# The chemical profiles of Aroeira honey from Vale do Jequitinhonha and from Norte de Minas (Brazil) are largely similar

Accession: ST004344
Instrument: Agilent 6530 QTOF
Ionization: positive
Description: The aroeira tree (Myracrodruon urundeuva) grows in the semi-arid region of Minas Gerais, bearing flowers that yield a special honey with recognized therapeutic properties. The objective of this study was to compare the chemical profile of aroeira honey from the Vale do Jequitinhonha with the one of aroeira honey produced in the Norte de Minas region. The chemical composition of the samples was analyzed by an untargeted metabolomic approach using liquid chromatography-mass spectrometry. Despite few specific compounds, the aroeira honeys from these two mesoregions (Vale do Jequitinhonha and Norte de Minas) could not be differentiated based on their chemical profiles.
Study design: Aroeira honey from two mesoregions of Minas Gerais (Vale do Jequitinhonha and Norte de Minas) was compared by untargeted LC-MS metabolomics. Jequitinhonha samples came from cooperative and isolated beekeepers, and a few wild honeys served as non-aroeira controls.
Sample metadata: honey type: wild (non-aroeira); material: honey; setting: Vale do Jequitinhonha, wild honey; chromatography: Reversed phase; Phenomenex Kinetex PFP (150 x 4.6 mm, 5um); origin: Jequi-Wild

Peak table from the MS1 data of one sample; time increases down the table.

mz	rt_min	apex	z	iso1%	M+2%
233.138	9.52	1.1e3	-	-	-
147.062	9.52	9.9e2	-	-	-
162.112	9.53	1.2e3	-	-	-
347.127	9.53	2.6e3	-	-	-
267.064	9.53	1.3e3	-	-	-
363.114	9.53	1.1e3	-	-	-
309.124	9.54	1.9e3	-	-	-
126.965	9.54	1.0e3	-	-	-
265.025	9.55	1.3e3	-	-	-
277.101	9.55	1.0e3	-	-	-
201.126	9.55	9.6e2	-	-	-
403.160	9.56	1.0e3	-	-	-
289.126	9.57	1.4e3	-	-	-
126.033	9.57	9.7e2	-	-	-
138.066	9.58	3.7e3	-	-	-
389.178	9.58	1.9e3	-	-	-
136.076	9.58	1.9e3	-	-	-
120.046	9.58	1.7e3	-	-	-
251.103	9.58	1.5e3	-	-	-
279.120	9.58	1.5e3	-	-	-
212.034	9.58	1.3e3	-	-	-
421.170	9.58	1.3e3	-	-	-
161.063	9.58	1.2e3	-	-	-
137.060	9.58	1.0e3	-	-	-
122.132	9.58	1.0e3	-	-	-
137.963	9.58	1.0e3	-	-	-
316.190	9.58	1.4e3	-	-	-
313.120	9.58	1.3e3	-	-	-
105.034	9.58	1.1e3	-	-	-
223.064	9.58	1.1e3	-	-	-
411.197	9.59	3.9e3	-	-	-
110.976	9.60	2.5e3	-	-	-
284.111	9.60	1.8e3	-	-	-
260.091	9.60	1.4e3	-	-	-
122.055	9.60	1.2e3	-	-	-
209.080	9.60	1.0e3	-	-	-
447.174	9.60	9.7e2	-	-	-
121.101	9.61	1.2e3	-	-	-
315.155	9.61	1.1e3	-	-	-
319.173	9.62	2.8e3	-	-	-
345.150	9.62	1.8e3	-	-	-
123.117	9.62	1.7e3	-	-	-
305.155	9.62	1.4e3	-	-	-
201.123	9.62	1.2e3	-	-	-
341.270	9.62	1.0e3	-	-	-
149.095	9.62	9.8e2	-	-	-
138.964	9.62	9.8e2	-	-	-
145.102	9.63	1.7e3	-	-	-
171.118	9.63	1.3e3	-	-	-
151.075	9.63	1.2e3	-	-	-
217.107	9.63	1.1e3	-	-	-
273.183	9.63	1.0e3	-	-	-
316.995	9.63	9.8e2	-	-	-
123.081	9.63	2.5e3	-	-	-
147.117	9.63	2.2e3	-	-	-
303.140	9.63	2.1e3	-	-	-
186.149	9.63	1.5e3	-	-	-
330.172	9.63	1.4e3	-	-	-
214.180	9.63	1.4e3	-	-	-
158.997	9.63	1.3e3	-	-	-
364.167	9.63	1.2e3	-	-	-
410.246	9.63	1.1e3	-	-	-
245.090	9.63	1.1e3	-	-	-
461.128	9.63	1.1e3	-	-	-
133.064	9.63	1.0e3	-	-	-
595.167	9.63	1.0e3	-	-	-
365.111	9.63	1.0e3	-	-	-
122.970	9.63	9.6e2	-	-	-
943.992	9.64	1.6e3	-	-	-
149.061	9.64	1.3e3	-	-	-
111.092	9.64	1.1e3	-	-	-
114.066	9.64	1.0e3	-	-	-
126.949	9.64	9.8e2	-	-	-
188.071	9.65	3.2e3	-	-	-
158.097	9.65	3.1e3	-	-	-
267.115	9.65	2.9e3	-	-	-
276.181	9.65	1.3e3	-	-	-
179.034	9.65	1.3e3	-	-	-
334.222	9.66	3.6e3	-	-	-
214.086	9.66	1.3e3	-	-	-
144.207	9.66	1.2e3	-	-	-
303.137	9.67	1.8e3	-	-	-
268.118	9.67	9.7e2	-	-	-
199.088	9.68	3.7e3	-	-	-
181.077	9.68	2.7e3	-	-	-
261.126	9.68	1.6e3	-	-	-
137.096	9.68	1.4e3	-	-	-
290.102	9.68	9.7e2	-	-	-
317.161	9.68	9.6e2	-	-	-
248.128	9.69	2.8e3	-	-	-
267.112	9.69	2.5e3	-	-	-
315.152	9.69	1.6e3	-	-	-
116.931	9.69	1.3e3	-	-	-
167.035	9.69	1.3e3	-	-	-
179.068	9.69	1.2e3	-	-	-
309.129	9.69	1.1e3	-	-	-
329.173	9.69	1.8e3	-	-	-
170.061	9.69	1.2e3	-	-	-
262.145	9.70	1.3e3	-	-	-
193.930	9.70	9.7e2	-	-	-
200.071	9.71	3.8e3	1	24	-
351.100	9.71	2.0e3	-	-	-
347.125	9.71	1.4e3	-	-	-
368.172	9.71	1.2e3	-	-	-
362.242	9.71	9.6e2	-	-	-
331.128	9.72	1.8e3	-	-	-
335.102	9.73	1.3e3	-	-	-
163.040	9.73	1.0e3	-	-	-
211.131	9.74	1.7e3	-	-	-
135.043	9.74	1.1e3	-	-	-
349.139	9.74	1.2e3	-	-	-
363.108	9.74	1.0e3	-	-	-
363.195	9.74	1.0e3	-	-	-
305.139	9.75	3.7e3	-	-	-
265.144	9.75	2.6e3	-	-	-
139.111	9.76	1.9e3	-	-	-
209.117	9.76	1.6e3	-	-	-
217.108	9.76	1.5e3	-	-	-
132.102	9.76	1.3e3	-	-	-
153.139	9.76	1.0e3	-	-	-
128.107	9.76	1.0e3	-	-	-
367.067	9.76	1.0e3	-	-	-
425.161	9.77	1.7e3	-	-	-
179.072	9.77	1.1e3	-	-	-
249.111	9.78	1.9e3	-	-	-
233.137	9.78	9.8e2	-	-	-
212.120	9.78	9.8e2	-	-	-
351.102	9.79	2.9e3	-	-	-
349.183	9.79	1.3e3	-	-	-
363.113	9.79	1.1e3	-	-	-
372.171	9.79	1.0e3	-	-	-
329.170	9.80	2.4e3	-	-	-
432.280	9.80	2.1e3	-	-	-
415.257	9.80	1.7e3	-	-	-
261.130	9.80	1.7e3	-	-	-
315.156	9.80	1.7e3	-	-	-
149.061	9.80	1.4e3	-	-	-
261.046	9.80	1.1e3	-	-	-
303.144	9.80	1.9e3	-	-	-
439.159	9.81	2.0e3	-	-	-
265.025	9.81	1.4e3	-	-	-
181.122	9.83	3.0e3	-	-	-
371.168	9.83	2.8e3	-	-	-
109.076	9.83	1.3e3	-	-	-
365.157	9.83	1.3e3	-	-	-
181.123	9.84	2.9e3	-	-	-
357.150	9.84	2.1e3	1	32	-
201.124	9.84	1.3e3	-	-	-
305.157	9.84	1.1e3	-	-	-
394.299	9.84	1.1e3	-	-	-
120.044	9.84	1.0e3	-	-	-
924.018	9.84	1.0e3	-	-	-
316.191	9.85	2.9e3	-	-	-
163.113	9.85	2.2e3	-	-	-
347.122	9.85	2.2e3	-	-	-
137.965	9.85	1.4e3	-	-	-
441.295	9.85	1.1e3	-	-	-
130.066	9.85	1.3e3	-	-	-
563.210	9.85	1.1e3	-	-	-
451.215	9.86	1.8e3	-	-	-
162.115	9.86	1.3e3	-	-	-
351.141	9.86	9.8e2	-	-	-
325.274	9.86	9.7e2	-	-	-
158.097	9.87	1.8e3	-	-	-
304.119	9.88	1.1e3	-	-	-
137.061	9.89	1.7e3	-	-	-
335.104	9.89	1.4e3	-	-	-
315.160	9.89	1.3e3	-	-	-
233.137	9.89	1.1e3	-	-	-
117.071	9.89	1.1e3	-	-	-
311.142	9.89	1.1e3	-	-	-
216.980	9.89	9.5e2	-	-	-
145.100	9.90	1.3e3	-	-	-
174.055	9.90	1.3e3	-	-	-
372.223	9.90	1.1e3	-	-	-
105.070	9.90	2.0e3	-	-	-
153.055	9.90	1.4e3	-	-	-
145.102	9.90	1.4e3	-	-	-
489.198	9.90	1.2e3	-	-	-
943.989	9.90	1.1e3	-	-	-
207.032	9.90	1.0e3	-	-	-
141.958	9.91	1.5e3	-	-	-
549.214	9.91	1.5e3	1	39	-
251.093	9.91	1.3e3	-	-	-
107.051	9.91	1.3e3	-	-	-
139.075	9.91	1.1e3	-	-	-
271.094	9.91	1.0e3	-	-	-
223.064	9.91	9.4e2	-	-	-
307.115	9.92	3.6e3	-	-	-
167.107	9.92	3.0e3	-	-	-
121.101	9.92	2.7e3	-	-	-
265.075	9.92	2.4e3	-	-	-
111.045	9.92	1.5e3	-	-	-
123.081	9.92	1.4e3	-	-	-
183.103	9.92	1.4e3	-	-	-
167.067	9.92	1.1e3	-	-	-
247.088	9.92	1.1e3	-	-	-
281.050	9.92	1.1e3	-	-	-
304.177	9.93	3.3e3	-	-	-
227.128	9.93	2.5e3	-	-	-
165.092	9.93	1.6e3	-	-	-
465.193	9.93	1.3e3	-	-	-
281.044	9.93	1.3e3	-	-	-
329.172	9.94	2.1e3	-	-	-
391.285	9.94	2.0e3	-	-	-
279.160	9.94	1.7e3	-	-	-
548.201	9.94	1.4e3	-	-	-
105.035	9.94	1.2e3	-	-	-
313.176	9.94	9.6e2	-	-	-
269.129	9.95	1.7e3	-	-	-
309.127	9.95	1.2e3	-	-	-
477.823	9.95	1.2e3	-	-	-
163.116	9.95	1.0e3	-	-	-
267.114	9.96	3.0e3	-	-	-
142.123	9.96	2.0e3	-	-	-
150.113	9.96	1.8e3	-	-	-
284.113	9.96	1.6e3	-	-	-
109.076	9.96	1.1e3	-	-	-
111.010	9.96	9.6e2	-	-	-
125.097	9.96	1.1e3	-	-	-
330.174	9.96	1.1e3	-	-	-
114.092	9.97	1.5e3	-	-	-
153.138	9.97	1.0e3	-	-	-
109.102	9.98	3.6e3	-	-	-
391.157	9.98	1.7e3	-	-	-
132.102	9.98	1.5e3	-	-	-
215.130	9.98	1.4e3	-	-	-
194.117	10.00	1.2e3	-	-	-
105.037	10.00	1.2e3	-	-	-
289.129	10.00	1.1e3	-	-	-
226.142	10.01	1.6e3	-	-	-
289.160	10.01	1.2e3	-	-	-
261.046	10.01	1.1e3	-	-	-
273.184	10.01	1.1e3	-	-	-
149.063	10.01	1.1e3	-	-	-
164.931	10.01	1.1e3	-	-	-
216.122	10.01	9.8e2	-	-	-
333.179	10.02	1.7e3	-	-	-
109.073	10.02	1.6e3	-	-	-
265.022	10.02	1.4e3	-	-	-
186.149	10.02	1.3e3	-	-	-
111.046	10.02	1.1e3	-	-	-
279.160	10.02	1.1e3	-	-	-
122.132	10.02	9.5e2	-	-	-
411.199	10.03	1.2e3	-	-	-
446.798	10.03	1.0e3	-	-	-
373.038	10.04	1.6e3	-	-	-
114.067	10.04	1.4e3	-	-	-
152.982	10.04	1.1e3	-	-	-
140.956	10.04	9.5e2	-	-	-
167.071	10.05	2.0e3	-	-	-
234.150	10.05	1.5e3	-	-	-
122.129	10.05	1.1e3	-	-	-
387.162	10.06	2.6e3	-	-	-
179.071	10.06	1.8e3	-	-	-
207.137	10.06	9.8e2	-	-	-
387.202	10.07	1.5e3	-	-	-
116.931	10.07	1.1e3	-	-	-
171.061	10.07	1.1e3	-	-	-
351.098	10.07	3.3e3	-	-	-
347.119	10.07	1.6e3	-	-	-
215.127	10.07	1.3e3	-	-	-
549.214	10.08	2.2e3	-	-	-
271.112	10.08	1.9e3	-	-	-
351.177	10.08	1.7e3	-	-	-
259.151	10.08	1.6e3	-	-	-
382.149	10.08	1.5e3	-	-	-
533.218	10.08	1.4e3	-	-	-
223.065	10.08	1.0e3	-	-	-
110.072	10.09	1.2e3	-	-	-
162.111	10.09	1.1e3	-	-	-
207.140	10.09	1.1e3	-	-	-
571.238	10.10	2.4e3	-	-	-
352.154	10.10	2.3e3	-	-	-
261.127	10.10	2.1e3	-	-	-
388.131	10.10	1.5e3	-	-	-
174.056	10.11	3.9e3	-	-	-
150.056	10.11	3.8e3	-	-	-
230.015	10.11	3.3e3	-	-	-
357.153	10.11	1.9e3	-	-	-
104.050	10.11	1.7e3	-	-	-
132.047	10.11	1.1e3	-	-	-
175.918	10.11	1.1e3	-	-	-
393.208	10.11	1.1e3	-	-	-
118.065	10.11	1.0e3	-	-	-
243.940	10.11	1.0e3	-	-	-
151.112	10.11	9.7e2	-	-	-
113.964	10.12	1.9e3	-	-	-
365.156	10.12	1.5e3	-	-	-
150.129	10.12	1.3e3	-	-	-
126.948	10.12	9.6e2	-	-	-
333.185	10.12	2.5e3	-	-	-
476.307	10.12	2.1e3	-	-	-
273.094	10.12	1.6e3	-	-	-
359.166	10.12	1.0e3	-	-	-
260.040	10.12	1.0e3	-	-	-
343.137	10.13	3.4e3	-	-	-
111.042	10.13	1.3e3	-	-	-
419.316	10.13	1.0e3	-	-	-
109.076	10.14	1.9e3	-	-	-
547.199	10.15	3.9e3	-	-	-
251.126	10.15	1.6e3	-	-	-
127.074	10.15	1.4e3	-	-	-
459.279	10.15	1.4e3	-	-	-
112.076	10.15	1.1e3	-	-	-
180.103	10.16	2.6e3	-	-	-
227.111	10.16	2.4e3	-	-	-
162.093	10.16	2.1e3	-	-	-
137.061	10.16	1.3e3	-	-	-
245.083	10.16	1.2e3	-	-	-
103.055	10.16	1.0e3	-	-	-
453.174	10.16	9.6e2	-	-	-
159.012	10.17	2.0e3	-	-	-
351.141	10.17	1.2e3	-	-	-
186.149	10.17	1.0e3	-	-	-
211.029	10.17	3.4e3	-	-	-
108.081	10.17	3.0e3	-	-	-
369.192	10.17	2.8e3	1	23	-
147.081	10.17	1.7e3	-	-	-
189.129	10.17	1.6e3	-	-	-
205.019	10.17	1.3e3	-	-	-
478.276	10.17	1.2e3	-	-	-
119.049	10.17	1.0e3	-	-	-
124.992	10.17	9.7e2	-	-	-
284.092	10.18	3.2e3	-	-	-
213.075	10.18	2.9e3	-	-	-
418.244	10.18	2.8e3	-	-	-
233.080	10.18	2.4e3	-	-	-
129.070	10.18	1.5e3	-	-	-
205.015	10.18	1.4e3	-	-	-
487.217	10.18	1.4e3	-	-	-
233.135	10.18	9.8e2	-	-	-
371.168	10.19	2.5e3	-	-	-
234.077	10.19	2.2e3	-	-	-
307.110	10.19	1.8e3	-	-	-
255.061	10.19	1.7e3	-	-	-
495.243	10.19	1.7e3	1	23	-
109.071	10.19	1.6e3	-	-	-
135.044	10.19	1.3e3	-	-	-
110.070	10.19	1.2e3	-	-	-
114.066	10.19	1.0e3	-	-	-
303.146	10.20	1.3e3	-	-	-
311.140	10.20	1.0e3	-	-	-
316.156	10.21	1.2e3	-	-	-
285.125	10.21	1.1e3	-	-	-
373.147	10.23	2.1e3	-	-	-
279.160	10.23	1.5e3	-	-	-
153.139	10.23	1.0e3	-	-	-
333.158	10.23	2.4e3	-	-	-
126.968	10.23	1.2e3	-	-	-
251.119	10.24	3.3e3	-	-	-
211.132	10.24	2.2e3	-	-	-
338.163	10.24	1.9e3	-	-	-
139.040	10.24	1.6e3	-	-	-
133.928	10.25	2.2e3	-	-	-
211.134	10.25	1.6e3	-	-	-
253.101	10.25	1.6e3	-	-	-
204.067	10.25	1.2e3	-	-	-
265.022	10.25	1.2e3	-	-	-
105.036	10.25	1.1e3	-	-	-
144.045	10.25	1.0e3	-	-	-
257.136	10.25	1.0e3	-	-	-
172.040	10.26	1.1e3	-	-	-
213.078	10.27	1.4e3	-	-	-
365.106	10.27	1.3e3	-	-	-
337.090	10.27	1.3e3	-	-	-
133.100	10.27	1.2e3	-	-	-
268.065	10.27	1.1e3	-	-	-
215.129	10.27	1.0e3	-	-	-
348.089	10.27	9.4e2	-	-	-
123.082	10.28	2.9e3	-	-	-
150.116	10.28	1.6e3	-	-	-
225.147	10.28	1.4e3	-	-	-
307.112	10.28	1.1e3	-	-	-
399.224	10.28	9.8e2	-	-	-
207.033	10.28	9.8e2	-	-	-
393.207	10.28	9.4e2	-	-	-
416.251	10.28	1.4e3	-	-	-
223.064	10.28	1.4e3	-	-	-
351.145	10.28	1.2e3	-	-	-
140.985	10.28	1.1e3	-	-	-
365.183	10.28	1.1e3	-	-	-
167.107	10.28	1.1e3	-	-	-
333.168	10.29	2.8e3	-	-	-
151.111	10.29	1.9e3	-	-	-
245.083	10.29	1.1e3	-	-	-
165.128	10.29	1.0e3	-	-	-
369.059	10.29	9.8e2	-	-	-
387.163	10.30	2.8e3	-	-	-
309.124	10.30	1.1e3	-	-	-
290.103	10.31	2.8e3	-	-	-
100.957	10.31	1.7e3	-	-	-
123.116	10.31	1.6e3	-	-	-
343.133	10.31	1.3e3	-	-	-
291.109	10.31	1.0e3	-	-	-
114.092	10.32	1.2e3	-	-	-
367.173	10.32	1.1e3	-	-	-
113.059	10.32	1.0e3	-	-	-
449.178	10.32	9.6e2	-	-	-
150.126	10.33	1.7e3	-	-	-
